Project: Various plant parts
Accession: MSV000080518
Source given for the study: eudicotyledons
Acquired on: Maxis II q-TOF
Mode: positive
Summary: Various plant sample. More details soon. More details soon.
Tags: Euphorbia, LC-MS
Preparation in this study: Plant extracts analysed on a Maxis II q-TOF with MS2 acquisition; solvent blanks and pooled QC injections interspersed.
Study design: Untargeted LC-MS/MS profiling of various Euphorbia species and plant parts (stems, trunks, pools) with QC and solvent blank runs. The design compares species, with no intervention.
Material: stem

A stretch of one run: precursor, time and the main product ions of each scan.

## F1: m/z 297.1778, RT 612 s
strong (>30%): 269.1898 279.1705 251.1749 201.1254 241.1221 255.1362 173.0955 223.1451 209.1310 237.1253 227.1397 213.1229 229.1228 159.0853
medium (5-30%): 195.1146 223.1075 211.1106 133.0999 187.1131 227.1017 169.1000 203.1059 135.1153 149.0937 161.0965 185.0955 269.1550 147.1127 270.1880 201.0845 261.1614 215.1109 159.1172 224.1128 183.1086 171.1159

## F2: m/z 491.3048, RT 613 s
strong (>30%): 177.1270 297.1829 279.1732 107.0491
medium (5-30%): 139.1107 269.1881 473.3017 178.1288 251.1794 280.1763 298.1892 353.2139 255.1347 237.1267 241.1204 361.2143 179.1425 83.0859 223.1480
weak (<5%): 261.1673 121.1023 239.1399 213.1263 189.0861 187.1086 209.1301 445.3069 159.0798 161.0966 474.3114 199.1113 475.3068 175.1115 333.2268 252.1818 255.1779

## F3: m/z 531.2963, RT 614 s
strong (>30%): 337.1765
medium (5-30%): 529.2912 338.1779 157.0607
weak (<5%): 337.2223 217.1149 355.1822 213.0755 298.1891 339.1813 229.0705

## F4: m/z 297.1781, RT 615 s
strong (>30%): 279.1728 241.1218 251.1767 269.1922 255.1367 223.1465 201.1266 213.1255 229.1224 237.1248 209.1315 227.1391 211.1133 185.0942 173.0935
medium (5-30%): 203.1042 135.1156 187.1086 241.1567 239.1415 197.1330 224.1488 195.1311 159.0809 223.1117 183.1205 147.1154 195.1187 161.0950 186.1034 119.0864 159.1149 198.1022 280.1930 227.1073 253.1602

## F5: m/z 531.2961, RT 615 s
strong (>30%): 337.1760
medium (5-30%): 338.1790 529.2915 157.0605
weak (<5%): 297.1833 355.1841 217.1156 213.0735 339.1891

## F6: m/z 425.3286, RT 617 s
strong (>30%): 222.1119 278.1738 240.1224
medium (5-30%): 296.1858 223.1151 279.1770 241.1249 408.3081 194.1168 176.1056
weak (<5%): 423.3152 409.3088 148.1142 212.1301 334.2321 287.2401 407.3665 297.1910

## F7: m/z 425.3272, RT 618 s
strong (>30%): 222.1119 278.1744 240.1209
medium (5-30%): 296.1826 279.1771 408.3104 194.1153 223.1140 241.1211 176.1048
weak (<5%): 409.3116 212.1281 297.1871 423.3157 269.2247 287.2385

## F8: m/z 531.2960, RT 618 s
strong (>30%): 337.1766 529.2931
medium (5-30%): 338.1784 157.0619 217.1181
weak (<5%): 229.0701 355.1829 337.2437 215.1100 211.0590

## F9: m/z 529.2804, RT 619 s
strong (>30%): 337.1770 529.2881
medium (5-30%): 338.1792 297.1834 298.1858 269.1880 217.1174
weak (<5%): 355.1888 215.1028 270.1877 315.1937 157.0623 159.0805 211.0590 229.0752 279.1725 339.1784

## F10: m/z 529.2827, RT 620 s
strong (>30%): 337.1772
medium (5-30%): 338.1808 297.1862 298.1863 215.1029 269.1917
weak (<5%): 270.1902 229.1228 279.1729 211.0616 159.0783 217.1170 319.1689 355.1902 315.1958 255.1421 280.1777 157.0612 209.1332 337.2401 256.1395

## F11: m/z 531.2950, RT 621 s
strong (>30%): 337.1764 529.2904
medium (5-30%): 338.1781 157.0624
weak (<5%): 355.1919 217.1175 339.1812 211.0608 229.0703 215.1045 319.1714

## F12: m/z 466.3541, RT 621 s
strong (>30%): 464.3043 278.1732 225.0774 222.1147 71.0913 407.3074 107.0710 451.3603 405.1949 406.8702 95.0517 89.0578 283.2180 296.1900 377.2822 88.0775 188.9246 448.0876 287.2300 351.8659 168.0324 388.2928 193.9553 389.8221 161.0988 337.1155 451.1648 219.2014 236.1706 276.1831 282.9772 123.1094 390.2304 171.0973 463.3007 371.9570

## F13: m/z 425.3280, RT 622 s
strong (>30%): 222.1118 278.1740 240.1221
medium (5-30%): 296.1843 194.1165 223.1151 408.3085 279.1765 241.1229 176.1047
weak (<5%): 297.1849 167.1066 212.1285 334.2361 409.3102 195.1188 148.1126

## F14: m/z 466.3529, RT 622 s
strong (>30%): 464.3095 278.1748 239.1465 240.1188 222.1085 464.3571 464.2599
medium (5-30%): 281.1736 466.3550 225.0837 455.2477 71.0861 126.8940 180.1402 149.0886 206.0452 424.4051 279.2170 119.0819 165.1327 173.1390 451.2736 147.1097 209.1328 376.3436 392.3609 168.0346 296.1825 226.1063 399.3418 350.2114 381.8942 387.3250 408.3904 176.1444 171.0787

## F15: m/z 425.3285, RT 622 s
strong (>30%): 222.1115 240.1216 278.1728
medium (5-30%): 408.3082 296.1830 223.1147 194.1170 279.1755 176.1065 241.1240 212.1269
weak (<5%): 334.2339 409.3118 167.1098 148.1091 113.1311

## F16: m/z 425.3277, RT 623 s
strong (>30%): 222.1114 278.1737 240.1228
medium (5-30%): 296.1835 223.1149 408.3089 279.1757 194.1176 241.1249 176.1063 334.2391 409.3113
weak (<5%): 212.1270 297.1872 167.1075 113.1333

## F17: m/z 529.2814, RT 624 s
strong (>30%): 529.2890 337.1746
medium (5-30%): 338.1798 298.1874 297.1835 269.1875 217.1200 215.1032 316.1961
weak (<5%): 177.1275 229.0658 319.1638 225.0793 157.0681 270.1857 279.1783 255.1362 241.1226 159.0803 216.1139

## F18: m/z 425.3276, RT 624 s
strong (>30%): 222.1113 240.1211 278.1729
medium (5-30%): 296.1825 408.3078 223.1140 194.1158 279.1764 176.1060 241.1225 334.2338
weak (<5%): 212.1271 409.3117 167.1060 297.1866

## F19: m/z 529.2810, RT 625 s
strong (>30%): 337.1756
medium (5-30%): 338.1790 298.1899 215.1028
weak (<5%): 177.1255 217.1128 297.1848 269.1916 319.1674 339.1855 230.1241 355.1801 280.1766 315.1957 299.1863 157.0667

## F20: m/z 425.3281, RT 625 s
strong (>30%): 222.1111 240.1217 278.1729
medium (5-30%): 223.1141 296.1840 194.1161 408.3073 241.1253 279.1756 334.2350 212.1259
weak (<5%): 176.1068 297.1878 409.3176 167.1062 113.1321

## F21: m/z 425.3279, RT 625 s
strong (>30%): 222.1113 240.1212 278.1733
medium (5-30%): 408.3103 223.1152 194.1161 296.1833 279.1760 241.1244 176.1058 334.2346
weak (<5%): 409.3116 212.1278 167.1060 297.1874 113.1321

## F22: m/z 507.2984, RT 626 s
strong (>30%): 297.1841 315.1925 133.0644
medium (5-30%): 175.1096 269.1863 279.1715 298.1812 316.2012 161.0951 173.0936 227.1413 255.1338 159.0785 237.1259 239.1372 189.1247 137.0936 201.1274 251.1784 209.1292 257.1531 109.1047 280.1774 227.1046 259.1330 133.0982 215.1038 135.0728 81.0701 102.0906 213.1249 215.1401 219.1378 211.1095 203.1434 177.1271

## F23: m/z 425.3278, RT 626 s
strong (>30%): 222.1112 240.1214 278.1724
medium (5-30%): 223.1145 194.1164 296.1832 408.3081 241.1244 279.1768 176.1053 334.2351 212.1269
weak (<5%): 409.3098 167.1040 148.1113 297.1908

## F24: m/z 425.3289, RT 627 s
strong (>30%): 222.1109 278.1731 240.1216
medium (5-30%): 296.1835 223.1142 408.3085 194.1168 279.1786 334.2354 176.1053 241.1247
weak (<5%): 212.1264 409.3112 113.1332 297.1854 167.1050

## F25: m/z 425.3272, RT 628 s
strong (>30%): 222.1114 240.1220 278.1732
medium (5-30%): 296.1835 223.1144 194.1172 408.3082 241.1238 279.1767 334.2366 176.1058
weak (<5%): 212.1264 409.3126 167.1038 113.1323 224.1162 297.1855

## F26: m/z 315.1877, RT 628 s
strong (>30%): 297.1828
medium (5-30%): 298.1837 201.1274 269.1862 287.2024 109.1013 123.0806 147.1128 219.1391 137.0959 173.0933 279.1689 175.1477 227.1410 159.1169 157.0984 257.1568 237.1286 165.0890 185.1306 215.1416 147.0766 191.1383 259.1312 151.0752 161.1319 201.0865 135.0809 107.0833
weak (<5%): 197.0991 213.1306 95.0493 123.0436 121.1014 195.1213 161.1012

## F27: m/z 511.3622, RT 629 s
strong (>30%): 322.2000 266.1371 248.1263
medium (5-30%): 323.2018 434.3228 267.1401 249.1306 202.1205
weak (<5%): 494.3462 322.2452 452.3348 495.3520 324.2047 220.1311 378.2609 382.2230 304.1874 435.3234 276.1866

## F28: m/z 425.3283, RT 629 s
strong (>30%): 222.1114 240.1218 278.1730
medium (5-30%): 408.3086 194.1168 223.1137 296.1850 241.1249 176.1066
weak (<5%): 212.1280 334.2351 279.1761 409.3144 423.3230 113.1319 297.1866

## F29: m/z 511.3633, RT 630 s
strong (>30%): 322.1993 266.1373 248.1264
medium (5-30%): 323.2030 434.3277 249.1272 267.1402 494.3488
weak (<5%): 304.1898 324.2036 511.3669 378.2602 202.1220 452.3325 435.3322 248.1700 495.3580 175.1104 382.2225

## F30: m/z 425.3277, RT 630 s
strong (>30%): 222.1120 240.1213 278.1730
medium (5-30%): 223.1139 408.3093 194.1174 241.1252 296.1834 334.2361 176.1044 212.1259
weak (<5%): 279.1759 409.3154 423.3171 297.1876
